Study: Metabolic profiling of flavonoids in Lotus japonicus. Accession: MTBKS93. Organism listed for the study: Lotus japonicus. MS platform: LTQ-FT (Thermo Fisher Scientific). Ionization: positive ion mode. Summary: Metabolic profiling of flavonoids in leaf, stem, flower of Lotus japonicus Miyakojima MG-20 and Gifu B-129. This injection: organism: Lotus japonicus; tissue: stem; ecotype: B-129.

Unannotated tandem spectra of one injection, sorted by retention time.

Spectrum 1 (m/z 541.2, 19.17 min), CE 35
strong (>30%): 282.1
weak (<5%): 409.7

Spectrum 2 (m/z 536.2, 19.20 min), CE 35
strong (>30%): 277.2 259.9
medium (5-30%): 518.9 440.0 406.6 405.9 404.9 374.2 281.2
weak (<5%): 519.9 518.0 517.1 489.8 282.3

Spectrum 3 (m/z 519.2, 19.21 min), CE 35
strong (>30%): 421.7 260.1
medium (5-30%): 389.3 356.6 324.9 259.3
weak (<5%): 420.8 408.5 388.3

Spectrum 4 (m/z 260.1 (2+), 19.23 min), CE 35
strong (>30%): 140.1 122.1
medium (5-30%): 242.1 224.1 212.0 182.0 164.0 163.0 162.2 144.9 144.0 141.1 127.0 126.0 97.0 85.1
weak (<5%): 123.2

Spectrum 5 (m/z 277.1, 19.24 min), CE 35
strong (>30%): 260.0
medium (5-30%): 261.1 162.9

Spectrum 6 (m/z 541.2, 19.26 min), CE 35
strong (>30%): 282.2

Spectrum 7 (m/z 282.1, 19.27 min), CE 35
strong (>30%): 265.1 232.4 185.1 97.2
medium (5-30%): 266.7 251.5 245.2 240.6 236.2 233.5 227.5 223.2 211.1 204.1 200.9 186.3 184.2 177.4

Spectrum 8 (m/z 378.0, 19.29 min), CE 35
strong (>30%): 310.0
medium (5-30%): 311.0 309.2
weak (<5%): 308.1

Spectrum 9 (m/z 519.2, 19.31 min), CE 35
strong (>30%): 389.1 259.9
medium (5-30%): 421.8 390.1
weak (<5%): 408.8 324.9

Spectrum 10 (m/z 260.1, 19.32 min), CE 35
strong (>30%): 242.1 140.1 122.0
medium (5-30%): 250.5 224.2 211.1 202.0 182.0 163.0 162.2 144.9 144.0 141.2 127.1 126.0 98.1 97.0 85.0

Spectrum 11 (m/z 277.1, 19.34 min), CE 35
strong (>30%): 260.0
medium (5-30%): 261.0 162.9

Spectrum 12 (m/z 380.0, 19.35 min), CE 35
strong (>30%): 311.9 310.9
medium (5-30%): 312.9 310.0

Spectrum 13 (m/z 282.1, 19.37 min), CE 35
strong (>30%): 272.9 271.7 264.8 263.3 262.0 247.1 241.2 240.3 237.3 232.5 225.3 223.3 222.5 200.8 195.2
medium (5-30%): 245.2 238.9 230.9

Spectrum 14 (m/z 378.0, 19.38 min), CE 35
strong (>30%): 309.9
medium (5-30%): 311.0 309.1
weak (<5%): 308.0

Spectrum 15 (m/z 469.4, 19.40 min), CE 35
strong (>30%): 441.2
medium (5-30%): 452.1 451.0 450.1 427.1 425.1 424.0 423.0 421.9 341.4 340.6 340.0 338.2 323.8 322.1 297.2 235.3 209.3

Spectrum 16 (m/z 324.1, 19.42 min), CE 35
strong (>30%): 268.2 162.0
medium (5-30%): 305.9 304.9 269.2

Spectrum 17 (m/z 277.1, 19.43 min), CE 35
strong (>30%): 260.0
medium (5-30%): 261.1 237.1 162.9

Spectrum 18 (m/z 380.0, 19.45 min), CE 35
strong (>30%): 312.0 311.1
medium (5-30%): 313.0 310.0

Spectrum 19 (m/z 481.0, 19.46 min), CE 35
strong (>30%): 439.9
medium (5-30%): 457.6 456.8 440.9 438.9 437.9

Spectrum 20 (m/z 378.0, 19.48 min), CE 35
strong (>30%): 310.0 309.2
medium (5-30%): 311.0 308.0

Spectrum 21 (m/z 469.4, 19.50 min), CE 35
strong (>30%): 452.1 450.9 449.9 441.2 427.1 425.2 424.1 422.8 339.4 235.3
medium (5-30%): 426.4 421.9 415.4 388.8 357.0 322.0 311.2 297.1

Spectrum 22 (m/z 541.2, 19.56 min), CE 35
strong (>30%): 282.1
medium (5-30%): 410.2 409.3

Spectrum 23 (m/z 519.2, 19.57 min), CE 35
strong (>30%): 503.2 389.4 388.5 260.1
medium (5-30%): 499.1 469.1 422.2 421.5 420.9 259.4
weak (<5%): 500.1

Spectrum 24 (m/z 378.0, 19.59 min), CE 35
strong (>30%): 309.9
medium (5-30%): 311.0 309.0 308.1

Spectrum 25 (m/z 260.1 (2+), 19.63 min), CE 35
strong (>30%): 98.0
medium (5-30%): 242.2 99.1

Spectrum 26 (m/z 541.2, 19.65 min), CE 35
strong (>30%): 282.1
medium (5-30%): 410.3 409.3

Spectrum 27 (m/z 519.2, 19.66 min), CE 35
strong (>30%): 422.2 421.6 260.2
medium (5-30%): 420.7 259.6
weak (<5%): 389.1

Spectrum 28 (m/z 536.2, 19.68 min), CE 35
strong (>30%): 518.2 512.6 489.8 488.9 478.8 477.2 471.4 467.3 459.1 439.2 437.2 408.0 406.6 405.7 376.1 276.9 254.2 225.5

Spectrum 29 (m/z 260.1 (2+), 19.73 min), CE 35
strong (>30%): 98.0
medium (5-30%): 242.1 99.0

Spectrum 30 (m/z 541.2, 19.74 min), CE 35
strong (>30%): 282.1
medium (5-30%): 410.6 409.7 408.9
